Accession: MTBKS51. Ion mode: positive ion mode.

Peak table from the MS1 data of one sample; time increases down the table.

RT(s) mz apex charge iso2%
58 515.064 1.0e2 - -
58 265.010 5.1e1 - -
58 1105.050 4.8e1 1 -
58 912.052 4.7e1 - -
58 721.033 3.9e1 - -
58 743.021 1.4e2 - -
58 745.025 6.3e1 - -
58 304.144 4.1e1 - -
59 383.995 6.8e1 - -
59 536.896 6.1e1 - -
59 572.097 4.5e1 - -
59 1231.915 4.2e1 - -
60 571.868 6.1e1 - -
60 913.985 4.9e1 - -
62 189.034 3.9e1 - -
62 707.058 4.7e1 - -
63 756.064 9.9e1 - -
63 251.062 7.6e1 1 -
64 280.082 6.7e1 - -
64 332.985 5.5e1 - -
65 277.024 8.8e1 - -
66 619.987 3.8e1 - -
66 346.037 4.9e1 - -
67 397.989 3.7e1 - -
67 230.986 9.5e1 - -
67 131.031 3.8e1 - -
69 179.048 5.1e1 - -
70 333.996 7.3e1 - -
72 175.021 4.4e1 - -
73 230.986 6.0e1 - -
75 157.010 5.2e1 - -
75 129.013 4.4e1 - -
76 543.122 8.3e1 - -
76 131.032 5.1e1 - -
77 129.017 4.2e1 - -
77 175.113 6.4e1 1 -
77 256.077 5.0e1 - -
78 256.074 6.7e1 - -
78 124.036 6.6e1 - -
79 277.097 4.3e1 - -
